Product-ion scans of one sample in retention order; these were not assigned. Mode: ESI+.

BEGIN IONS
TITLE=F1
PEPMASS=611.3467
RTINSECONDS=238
120.0799 12
133.0873 6
138.0909 6
145.0325 8
180.1024 100
195.9608 8
299.1359 7
303.1680 24
305.1811 25
306.9420 8
407.0995 7
466.9945 7
467.2447 7
484.2493 7
486.2522 7
499.0872 8
545.2048 13
611.3385 25
END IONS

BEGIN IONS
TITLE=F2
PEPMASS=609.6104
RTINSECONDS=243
87.0419 8
89.0612 12
102.0683 11
124.0829 10
133.0886 21
177.1133 14
180.1020 100
181.1080 7
221.1397 9
292.1915 7
301.1533 10
303.1663 9
305.1584 6
305.1839 12
405.1278 6
483.2722 7
591.3283 7
607.2938 8
END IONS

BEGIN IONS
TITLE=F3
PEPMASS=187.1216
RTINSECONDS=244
95.0823 7
100.9930 7
105.9340 5
118.9411 7
128.1065 6
128.9830 8
153.0896 5
163.0783 6
164.9442 6
165.0478 7
165.0722 15
170.0731 5
177.0126 10
180.0237 5
181.0185 9
181.9531 7
182.9407 5
187.1204 100
END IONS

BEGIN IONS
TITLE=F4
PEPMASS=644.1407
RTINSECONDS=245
87.1025 12
89.0605 100
124.0786 54
131.0706 17
133.0870 47
155.0981 15
157.1026 21
168.1056 16
177.1126 42
180.1035 28
220.0345 12
221.1366 21
267.1241 16
303.1711 20
386.1861 13
538.2386 13
560.3657 21
594.9976 13
END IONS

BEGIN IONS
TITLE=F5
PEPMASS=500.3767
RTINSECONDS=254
91.0553 23
109.0621 27
117.0891 22
122.0687 37
133.0885 36
175.1282 64
178.1087 22
199.1504 27
287.1400 23
318.6540 25
373.1667 28
417.3286 29
461.0940 23
464.2863 42
483.3581 100
490.5558 25
493.6990 26
498.2737 45
END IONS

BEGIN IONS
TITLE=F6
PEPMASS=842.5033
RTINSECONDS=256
87.0438 34
89.0580 74
102.0672 21
113.0597 14
117.0999 14
124.0807 46
133.0857 100
168.1056 18
175.0975 13
177.1119 51
188.1022 16
199.1259 15
221.1378 24
232.1291 15
265.1621 21
287.1729 13
503.6727 13
840.0008 14
END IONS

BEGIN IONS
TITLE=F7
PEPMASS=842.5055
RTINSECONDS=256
89.0590 96
102.0670 28
117.0891 22
124.0796 16
133.0835 100
155.0961 24
161.1178 22
177.1120 62
199.1213 49
212.1328 30
221.1363 28
265.1629 29
309.1882 19
323.8737 20
485.2885 17
839.4805 18
839.7440 21
839.9868 25
END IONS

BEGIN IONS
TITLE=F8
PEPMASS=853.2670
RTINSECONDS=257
80.0534 28
87.0412 23
89.0591 87
102.0668 24
124.0794 27
131.0697 16
133.0852 100
144.0751 14
177.1133 50
221.1382 29
265.1672 24
271.1637 10
310.1937 11
617.3704 11
634.1389 11
753.7785 12
799.4220 15
850.7522 16
END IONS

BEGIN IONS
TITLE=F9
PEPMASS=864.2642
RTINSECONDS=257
89.0566 55
117.0908 12
133.0852 100
146.1009 14
155.0939 15
161.1208 21
166.0905 17
177.1111 64
188.1039 16
199.1206 15
221.1368 27
243.1489 15
265.1600 20
484.2926 15
860.8455 14
861.4070 18
861.5143 19
862.7640 25
END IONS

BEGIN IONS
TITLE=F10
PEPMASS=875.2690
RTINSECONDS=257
80.0575 14
87.0411 18
89.0596 89
102.0665 19
107.0717 14
117.0937 12
131.0697 12
133.0860 100
134.0893 15
146.0925 18
168.1082 12
177.1108 50
190.1192 26
199.1222 13
221.1368 17
243.1472 56
872.7228 12
873.2739 13
END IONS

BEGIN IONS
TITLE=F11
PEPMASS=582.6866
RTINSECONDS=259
80.0539 41
87.0428 30
89.0585 98
102.0665 33
117.0902 12
124.0790 43
133.0844 100
144.0749 9
146.0926 37
155.0976 39
166.0896 9
168.1037 16
175.0899 11
177.1090 38
190.1214 8
199.1252 16
221.1357 26
265.1642 10
END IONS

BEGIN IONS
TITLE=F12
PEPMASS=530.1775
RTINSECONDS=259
80.0534 22
87.0419 14
89.0584 65
102.0672 44
124.0791 56
133.0838 100
146.0904 44
155.0992 9
166.0900 22
168.1068 15
175.0888 7
177.1107 46
188.1010 14
199.1205 20
221.1350 26
232.1225 7
243.1498 10
393.2214 7
END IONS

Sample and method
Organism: Homo sapiens
MS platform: impact
Preparation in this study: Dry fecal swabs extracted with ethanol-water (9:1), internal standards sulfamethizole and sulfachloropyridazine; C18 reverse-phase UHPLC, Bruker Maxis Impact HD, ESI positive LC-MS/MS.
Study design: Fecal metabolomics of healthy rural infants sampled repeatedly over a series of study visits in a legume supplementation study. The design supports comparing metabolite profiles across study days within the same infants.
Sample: material: feces; clinical group: healthy; time: day 18; method: C18 reverse phase, ESI positive, Maxis Impact HD; extract: ethanol-water (9:1)
Study: Malawi Legume Study
MassIVE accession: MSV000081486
